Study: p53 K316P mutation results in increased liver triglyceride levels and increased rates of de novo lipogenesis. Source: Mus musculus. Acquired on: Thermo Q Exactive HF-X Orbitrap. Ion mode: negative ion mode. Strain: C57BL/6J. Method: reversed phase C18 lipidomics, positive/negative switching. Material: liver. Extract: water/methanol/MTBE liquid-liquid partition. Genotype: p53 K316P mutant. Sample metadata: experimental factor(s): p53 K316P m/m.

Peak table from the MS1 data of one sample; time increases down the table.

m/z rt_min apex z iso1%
1742.3728 12.37 5.2e6 1 103
760.6088 12.37 2.2e6 1 56
390.3749 12.37 2.2e6 - -
859.2416 12.37 1.6e6 1 53
1664.3590 12.37 1.3e6 1 91
927.6804 12.39 1.3e7 1 52
849.6635 12.39 3.3e6 1 58
800.6244 12.39 2.7e6 1 53
876.6818 12.39 2.6e6 1 55
218.7201 12.39 1.4e6 - -
995.6668 12.41 1.9e6 1 48
710.6330 12.41 1.2e6 - -
666.6055 12.43 9.8e7 1 48
620.5996 12.43 5.7e7 1 43
656.5766 12.43 8.2e6 1 45
683.5961 12.43 2.4e6 - -
734.5934 12.43 2.2e6 1 60
364.3590 12.43 2.2e6 - -
1028.7699 12.43 1.7e6 - -
856.6904 12.50 2.7e7 1 54
810.6848 12.50 2.6e7 1 55
846.6613 12.50 8.5e6 1 53
924.6771 12.50 2.4e6 1 56
694.6367 12.54 3.9e6 1 48
684.6099 12.54 2.2e6 1 50
802.6897 12.57 1.6e6 1 29
668.6214 12.59 4.4e6 1 50
265.1482 12.59 4.0e6 - -
658.5937 12.59 3.1e6 1 49
622.6157 12.59 2.7e6 1 40
293.1796 12.59 1.7e6 1 18
873.7094 12.61 7.6e6 1 52
813.6880 12.61 5.0e6 1 49
666.6421 12.61 2.0e6 1 58
712.6480 12.61 1.5e6 1 43
702.6187 12.61 1.5e6 1 43
670.5926 12.66 8.0e6 1 48
697.6116 12.66 2.1e6 1 51
680.6211 12.68 1.9e7 1 49
634.6156 12.68 1.1e7 1 48
887.7241 12.84 1.7e6 1 54
794.6232 12.87 3.2e6 1 59
694.6370 12.91 7.1e7 1 48
648.6316 12.91 4.0e7 1 52
684.6083 12.91 1.5e7 1 46
711.6272 12.91 2.6e6 1 53
762.6241 12.91 1.9e6 1 44
1351.1804 12.91 1.8e6 1 95
392.3905 12.91 1.4e6 - -
793.5555 12.91 1.4e6 1 56
1419.9349 12.98 3.7e6 1 87
1445.9510 13.02 2.4e7 1 88
1467.9316 13.02 5.4e6 1 95
1535.9214 13.02 1.3e6 1 94
1495.9658 13.05 2.4e7 1 90
708.6521 13.05 1.4e6 1 49
1517.9480 13.07 5.1e6 1 97
1433.9523 13.12 1.6e6 1 84
1520.9623 13.14 1.5e6 1 110
1493.9470 13.16 5.4e6 1 89
1417.9147 13.16 1.5e6 1 97
1471.9629 13.18 3.0e7 1 86
1395.9339 13.18 1.1e7 1 78
1443.9333 13.18 9.8e6 1 95
1511.9216 13.18 1.7e6 - -
1369.9185 13.18 1.4e6 - -
1421.9507 13.21 9.4e7 1 91
710.4719 13.23 1.4e6 1 34
1447.9670 13.25 5.9e8 1 90
723.4799 13.25 9.1e6 2 88
1485.9176 13.25 2.2e6 1 104
1469.9473 13.29 2.6e7 1 89
1473.9810 13.34 8.2e7 1 91
1497.9768 13.34 1.1e7 1 73
1495.9636 13.36 8.6e6 1 86
1563.9542 13.36 1.6e6 1 78
1499.9928 13.41 6.6e6 1 79
1435.9670 13.41 4.3e6 1 92
1537.9346 13.41 2.6e6 1 89
1521.9771 13.43 1.7e6 1 91
1461.9861 13.43 1.3e6 1 82
1445.9490 13.47 7.8e6 1 91
1419.9318 13.47 1.5e6 1 96
1513.9401 13.47 1.4e6 1 76
1423.9666 13.50 4.5e7 1 90
1397.9502 13.50 9.0e6 1 82
1449.9822 13.54 2.9e8 1 89
1471.9632 13.54 2.6e7 1 95
724.4874 13.54 4.6e6 - -
1475.9960 13.56 6.0e7 1 92
1539.9501 13.56 2.7e6 1 97
1497.9779 13.61 8.1e6 1 95
1487.9345 13.61 2.3e6 1 74
1565.9638 13.61 1.5e6 1 62
1502.0113 13.63 4.3e6 1 74
724.9892 13.68 3.7e6 - -
737.4954 13.68 2.0e6 2 90
1437.9815 13.68 1.8e6 1 105
1463.9993 13.70 1.8e6 1 88
725.4951 13.81 1.5e7 2 88
